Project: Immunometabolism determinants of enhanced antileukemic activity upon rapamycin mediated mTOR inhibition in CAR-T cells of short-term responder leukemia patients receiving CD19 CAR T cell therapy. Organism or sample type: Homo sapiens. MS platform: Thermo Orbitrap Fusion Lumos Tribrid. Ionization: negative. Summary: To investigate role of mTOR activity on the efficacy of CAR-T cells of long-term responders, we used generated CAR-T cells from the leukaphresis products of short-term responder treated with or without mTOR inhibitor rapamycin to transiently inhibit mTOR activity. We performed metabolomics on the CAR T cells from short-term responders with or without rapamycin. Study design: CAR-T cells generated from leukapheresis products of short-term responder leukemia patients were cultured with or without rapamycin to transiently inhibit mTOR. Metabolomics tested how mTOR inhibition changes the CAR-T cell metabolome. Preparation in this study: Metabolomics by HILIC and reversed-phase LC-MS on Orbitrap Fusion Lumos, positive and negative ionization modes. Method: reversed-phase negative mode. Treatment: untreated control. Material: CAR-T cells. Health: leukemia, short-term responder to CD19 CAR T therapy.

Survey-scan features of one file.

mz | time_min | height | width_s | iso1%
316.7083 | 1.33 | 3.0e5 | 10 | -
314.7115 | 1.33 | 1.9e5 | 10 | -
499.9639 | 1.33 | 1.1e5 | 5 | -
320.7024 | 1.33 | 8.1e4 | 9 | -
442.0051 | 1.34 | 4.0e5 | 5 | 11
181.8393 | 1.34 | 3.9e5 | 12 | -
297.7342 | 1.34 | 1.9e5 | 12 | 14
159.8792 | 1.34 | 1.2e5 | 11 | -
539.9822 | 1.34 | 1.1e5 | 5 | -
276.0780 | 1.34 | 9.3e4 | 8 | -
541.0874 | 1.34 | 7.7e4 | 6 | -
203.7993 | 1.35 | 6.0e5 | 11 | -
380.0046 | 1.35 | 5.4e5 | 5 | 11
152.8842 | 1.35 | 2.1e5 | 5 | -
295.7373 | 1.35 | 1.5e5 | 12 | -
377.0869 | 1.35 | 1.4e5 | 6 | -
437.9634 | 1.35 | 9.5e4 | 5 | -
186.9655 | 1.35 | 8.5e4 | 17 | -
164.8398 | 1.36 | 3.6e5 | 11 | -
166.8362 | 1.36 | 2.2e5 | 10 | -
154.8990 | 1.36 | 8.7e4 | 16 | -
245.0438 | 1.37 | 4.4e5 | 13 | -
197.8168 | 1.37 | 4.1e5 | 8 | -
222.8428 | 1.37 | 1.7e5 | 15 | -
268.8017 | 1.37 | 1.4e5 | 7 | -
168.8328 | 1.37 | 1.0e5 | 10 | -
260.7681 | 1.37 | 8.6e4 | 10 | -
224.8398 | 1.37 | 8.4e4 | 15 | -
270.7987 | 1.37 | 8.3e4 | 8 | -
178.8794 | 1.38 | 1.5e5 | 11 | -
337.7529 | 1.38 | 1.4e5 | 9 | -
168.8505 | 1.38 | 1.3e5 | 8 | -
180.8764 | 1.38 | 1.1e5 | 12 | -
200.9652 | 1.38 | 1.0e5 | 22 | -
341.7468 | 1.38 | 1.0e5 | 10 | -
399.7533 | 1.38 | 8.4e4 | 12 | -
397.7088 | 1.38 | 8.0e4 | 10 | -
317.7679 | 1.38 | 7.8e4 | 10 | -
339.7498 | 1.40 | 2.1e5 | 9 | -
254.8540 | 1.40 | 1.7e5 | 11 | -
188.8666 | 1.40 | 1.6e5 | 19 | -
226.0856 | 1.40 | 1.6e5 | 8 | -
167.0137 | 1.40 | 1.3e5 | 4 | -
338.8365 | 1.40 | 1.0e5 | 9 | -
126.9053 | 1.40 | 4.4e5 | 4 | -
174.8875 | 1.40 | 3.9e5 | 15 | -
413.6513 | 1.40 | 2.6e5 | 5 | -
411.6544 | 1.40 | 2.3e5 | 4 | -
341.7942 | 1.40 | 2.2e5 | 17 | -
415.6483 | 1.40 | 1.8e5 | 4 | -
441.6825 | 1.40 | 1.5e5 | 5 | -
343.7911 | 1.40 | 1.5e5 | 18 | -
439.6855 | 1.40 | 1.4e5 | 5 | -
176.8846 | 1.40 | 1.4e5 | 16 | -
443.6797 | 1.40 | 1.1e5 | 5 | -
409.6582 | 1.40 | 1.1e5 | 4 | -
279.7937 | 1.40 | 9.8e4 | 14 | -
401.7502 | 1.40 | 9.6e4 | 15 | -
363.7765 | 1.40 | 9.2e4 | 13 | -
321.7606 | 1.40 | 8.7e4 | 11 | -
417.6453 | 1.40 | 8.3e4 | 4 | -
152.0027 | 1.42 | 4.5e5 | 5 | -
241.7939 | 1.42 | 2.3e5 | 12 | -
316.8546 | 1.42 | 1.7e5 | 14 | -
243.7908 | 1.42 | 1.5e5 | 13 | -
287.0527 | 1.42 | 1.4e5 | 6 | -
290.0889 | 1.42 | 1.1e5 | 5 | -
194.8746 | 1.42 | 1.1e5 | 20 | -
281.7908 | 1.42 | 9.2e4 | 13 | -
334.7947 | 1.42 | 8.0e4 | 10 | -
305.8174 | 1.43 | 1.6e5 | 20 | -
190.8627 | 1.43 | 9.1e4 | 19 | -
128.8816 | 1.44 | 8.4e4 | 9 | -
236.8877 | 1.44 | 8.2e4 | 15 | -
231.8636 | 1.45 | 5.3e5 | 8 | -
187.8739 | 1.45 | 1.6e5 | 11 | -
283.8350 | 1.45 | 8.8e4 | 8 | -
665.0699 | 1.46 | 3.0e5 | 9 | 21
175.0363 | 1.46 | 2.0e5 | 5 | -
233.8607 | 1.46 | 1.7e5 | 8 | -
132.0304 | 1.46 | 1.6e5 | 5 | -
251.8225 | 1.46 | 1.3e5 | 8 | -
687.0517 | 1.46 | 8.7e4 | 8 | -
104.9540 | 1.46 | 7.8e4 | 16 | -
197.8948 | 1.46 | 7.7e4 | 17 | -
299.8512 | 1.47 | 8.3e4 | 8 | -
190.9051 | 1.47 | 7.9e4 | 10 | -
188.9080 | 1.48 | 2.0e5 | 9 | -
199.8990 | 1.48 | 1.2e5 | 9 | -
482.1027 | 1.48 | 7.7e4 | 5 | -
332.0312 | 1.49 | 3.5e5 | 8 | 22
197.9022 | 1.49 | 3.3e5 | 8 | -
277.7705 | 1.49 | 1.7e5 | 11 | 14
177.9129 | 1.49 | 7.7e4 | 5 | -
241.8923 | 1.50 | 5.8e5 | 8 | -
115.0038 | 1.50 | 3.5e5 | 6 | -
221.9027 | 1.50 | 3.3e5 | 5 | -
252.9734 | 1.50 | 3.1e5 | 5 | -
190.9732 | 1.50 | 2.9e5 | 5 | -
257.8794 | 1.50 | 2.7e5 | 5 | -
231.9316 | 1.50 | 2.0e5 | 6 | -
259.8763 | 1.50 | 1.8e5 | 5 | -
232.9396 | 1.50 | 1.7e5 | 5 | -
186.8659 | 1.50 | 1.7e5 | 17 | -
274.9553 | 1.50 | 1.4e5 | 5 | -
212.9549 | 1.50 | 1.3e5 | 5 | -
342.8254 | 1.50 | 1.2e5 | 7 | -
272.9322 | 1.50 | 1.2e5 | 5 | -
289.0181 | 1.50 | 1.2e5 | 3 | -
136.8947 | 1.50 | 1.1e5 | 7 | -
223.9011 | 1.50 | 1.1e5 | 8 | -
192.9704 | 1.50 | 9.4e4 | 5 | -
137.8991 | 1.51 | 1.0e5 | 17 | -
309.8800 | 1.51 | 8.9e4 | 7 | -
180.8998 | 1.51 | 1.9e5 | 16 | -
136.9099 | 1.51 | 1.1e5 | 15 | -
204.9024 | 1.51 | 8.9e4 | 8 | -
229.8745 | 1.51 | 8.3e4 | 8 | -
257.8194 | 1.52 | 7.2e5 | 6 | -
125.8734 | 1.52 | 6.5e5 | 22 | -
275.0886 | 1.52 | 4.1e5 | 5 | 11
259.8163 | 1.52 | 2.5e5 | 6 | -
219.8456 | 1.52 | 2.2e5 | 6 | -
219.8629 | 1.52 | 1.6e5 | 13 | -
221.8425 | 1.52 | 1.4e5 | 7 | -
265.8511 | 1.52 | 1.1e5 | 8 | -
189.8708 | 1.52 | 1.0e5 | 11 | -
213.8733 | 1.52 | 8.2e4 | 14 | -
267.8482 | 1.52 | 7.6e4 | 8 | -
164.9571 | 1.54 | 5.0e5 | 16 | -
127.8704 | 1.54 | 4.3e5 | 20 | -
135.9021 | 1.54 | 3.3e5 | 16 | -
119.9075 | 1.54 | 1.5e5 | 9 | -
163.8975 | 1.54 | 1.4e5 | 10 | -
558.0643 | 1.54 | 7.1e5 | 10 | -
153.8687 | 1.54 | 4.9e5 | 9 | -
155.8658 | 1.54 | 3.0e5 | 9 | -
164.9274 | 1.54 | 9.5e4 | 15 | -
270.9109 | 1.54 | 9.1e4 | 5 | -
284.0260 | 1.55 | 1.5e5 | 5 | -
251.9946 | 1.55 | 1.2e5 | 6 | -
311.0554 | 1.55 | 1.0e5 | 5 | -
189.0340 | 1.55 | 8.7e4 | 4 | -
248.9868 | 1.56 | 6.4e5 | 4 | -
136.8917 | 1.56 | 5.5e5 | 10 | -
159.8602 | 1.56 | 4.6e5 | 8 | -
250.9838 | 1.56 | 3.5e5 | 4 | -
259.0155 | 1.56 | 3.3e5 | 5 | -
288.9576 | 1.56 | 3.2e5 | 4 | -
310.9872 | 1.56 | 3.0e5 | 5 | -
253.9913 | 1.56 | 1.4e5 | 5 | -
261.0125 | 1.56 | 1.1e5 | 4 | -
172.8680 | 1.56 | 1.0e5 | 15 | -
312.9842 | 1.56 | 9.7e4 | 5 | -
368.9457 | 1.56 | 9.4e4 | 5 | -
372.9872 | 1.56 | 8.9e4 | 5 | -
180.9734 | 1.56 | 8.9e4 | 13 | -
344.9749 | 1.56 | 8.7e4 | 4 | -
116.0354 | 1.56 | 8.2e4 | 4 | -
204.0045 | 1.56 | 8.2e4 | 4 | -
313.9954 | 1.56 | 8.0e4 | 5 | -
245.9711 | 1.56 | 7.7e4 | 4 | -
378.9746 | 1.56 | 7.7e4 | 6 | -
394.1735 | 1.57 | 4.5e5 | 3 | 17
278.0600 | 1.57 | 4.1e5 | 5 | 9
207.0444 | 1.57 | 4.0e5 | 4 | -
141.9126 | 1.57 | 3.9e5 | 4 | -
400.1396 | 1.57 | 3.6e5 | 4 | 12
338.1395 | 1.57 | 3.4e5 | 3 | 11
123.9464 | 1.57 | 3.0e5 | 4 | -
260.0233 | 1.57 | 2.8e5 | 4 | -
351.1763 | 1.57 | 2.8e5 | 4 | -
341.1475 | 1.57 | 2.6e5 | 4 | -
473.2973 | 1.57 | 2.4e5 | 3 | -
321.0161 | 1.57 | 2.2e5 | 6 | -
122.8942 | 1.57 | 2.1e5 | 9 | -
225.0546 | 1.57 | 1.9e5 | 4 | -
427.2920 | 1.57 | 1.8e5 | 3 | -
343.1438 | 1.57 | 1.8e5 | 4 | -
215.0257 | 1.57 | 1.7e5 | 3 | -
268.0313 | 1.57 | 1.7e5 | 4 | -
416.1558 | 1.57 | 1.7e5 | 4 | 25
420.0986 | 1.57 | 1.6e5 | 4 | -
249.9946 | 1.57 | 1.6e5 | 4 | -
170.8710 | 1.57 | 1.5e5 | 14 | -
143.9097 | 1.57 | 1.3e5 | 4 | -
406.1270 | 1.57 | 1.2e5 | 4 | -
458.0984 | 1.57 | 1.2e5 | 4 | -
353.1718 | 1.57 | 1.1e5 | 4 | -
123.9020 | 1.57 | 1.1e5 | 4 | -
468.1270 | 1.57 | 1.0e5 | 4 | -
462.1614 | 1.57 | 9.8e4 | 4 | -
389.0033 | 1.57 | 9.0e4 | 6 | -
262.0216 | 1.57 | 8.8e4 | 5 | -
137.0356 | 1.57 | 8.8e4 | 3 | -
224.0470 | 1.57 | 8.8e4 | 4 | -
384.1448 | 1.57 | 8.4e4 | 3 | -
243.0211 | 1.57 | 8.0e4 | 3 | -
408.9629 | 1.57 | 8.0e4 | 6 | -
269.0443 | 1.58 | 6.0e5 | 5 | -
